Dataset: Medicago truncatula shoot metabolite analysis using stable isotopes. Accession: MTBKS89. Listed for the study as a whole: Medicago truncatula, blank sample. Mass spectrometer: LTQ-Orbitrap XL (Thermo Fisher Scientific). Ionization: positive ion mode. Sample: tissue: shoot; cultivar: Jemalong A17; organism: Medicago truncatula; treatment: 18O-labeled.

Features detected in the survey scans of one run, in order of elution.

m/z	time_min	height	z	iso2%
516.198	18.06	1.3e5	1	-
345.116	18.09	7.1e5	1	12
249.061	18.09	4.8e5	1	9
319.152	18.09	3.0e5	-	-
309.181	18.09	2.8e5	1	-
222.071	18.09	1.7e5	2	-
305.123	18.09	1.2e5	-	-
407.087	18.09	1.1e5	-	-
210.563	18.09	1.1e5	-	-
433.135	18.12	6.7e5	1	10
455.117	18.12	1.6e5	-	-
384.187	18.12	1.3e5	1	-
195.088	18.15	4.5e5	-	-
180.102	18.19	1.2e5	-	-
373.175	18.22	2.6e5	-	-
371.170	18.22	1.4e5	-	-
305.077	18.22	1.3e5	-	-
145.050	18.22	1.2e5	-	-
295.129	18.25	2.4e5	1	-
163.060	18.25	2.4e5	-	-
379.092	18.25	1.3e5	1	-
176.052	18.25	1.2e5	-	-
457.112	18.28	2.6e5	1	-
384.212	18.28	2.4e5	1	-
367.185	18.28	1.7e5	-	-
389.167	18.28	1.4e5	-	-
427.158	18.31	2.6e5	-	-
472.228	18.31	1.9e5	-	-
477.183	18.31	1.3e5	-	-
455.201	18.31	1.3e5	-	-
337.142	18.35	1.4e5	-	-
443.167	18.39	5.3e5	1	4
438.211	18.39	4.9e5	1	13
403.174	18.39	4.6e5	1	-
400.182	18.39	4.1e5	1	11
364.124	18.39	2.3e5	-	-
436.207	18.39	2.2e5	1	-
441.162	18.39	2.2e5	1	-
401.170	18.39	2.0e5	1	-
241.121	18.39	1.9e5	-	-
299.076	18.39	1.5e5	-	-
428.213	18.39	1.5e5	-	-
230.069	18.39	1.2e5	-	-
365.145	18.39	1.2e5	-	-
405.137	18.42	6.3e5	1	10
428.252	18.42	5.3e5	1	-
430.256	18.42	5.0e5	1	-
433.207	18.42	2.3e5	-	-
193.148	18.42	2.2e5	-	-
426.248	18.42	2.1e5	1	-
435.211	18.42	1.7e5	-	-
429.211	18.42	1.2e5	-	-
225.090	18.42	1.2e5	-	-
391.210	18.42	1.2e5	-	-
393.215	18.42	1.2e5	-	-
344.670	18.42	1.1e5	-	-
226.092	18.42	1.1e5	-	-
370.171	18.45	2.1e5	-	-
536.227	18.45	1.9e5	1	77
335.135	18.45	1.3e5	-	-
317.124	18.45	1.2e5	-	-
344.228	18.47	2.8e5	1	-
237.047	18.47	2.2e5	2	-
294.861	18.47	2.0e5	3	-
333.155	18.47	1.5e5	-	-
452.108	18.50	5.1e5	2	-
398.110	18.50	3.9e5	2	-
471.082	18.50	3.3e5	1	15
668.172	18.50	1.9e5	2	-
614.175	18.50	1.9e5	-	-
453.111	18.50	1.8e5	-	-
829.236	18.50	1.7e5	2	-
309.191	18.50	1.3e5	-	-
202.059	18.50	1.3e5	-	-
307.103	18.50	1.3e5	-	-
903.207	18.50	1.2e5	-	-
331.151	18.50	1.1e5	-	-
755.262	18.52	6.3e5	1	29
777.244	18.52	5.6e5	1	26
793.209	18.52	4.4e5	1	24
471.091	18.52	2.9e5	1	17
472.178	18.52	2.8e5	1	-
613.172	18.52	2.5e5	2	-
774.236	18.52	1.9e5	2	-
470.174	18.52	1.8e5	-	-
108.284	18.52	1.8e5	-	-
936.302	18.52	1.4e5	-	-
719.235	18.52	1.4e5	2	-
799.226	18.52	1.2e5	1	27
401.479	18.52	1.2e5	2	-
450.161	18.52	1.1e5	-	-
368.192	18.54	5.4e5	1	10
231.050	18.54	5.4e5	1	9
558.172	18.54	5.1e5	2	-
497.115	18.54	4.3e5	1	22
479.104	18.54	4.0e5	1	17
342.108	18.54	3.5e5	2	-
571.188	18.54	2.9e5	1	24
503.171	18.54	2.6e5	2	-
314.076	18.54	2.3e5	2	-
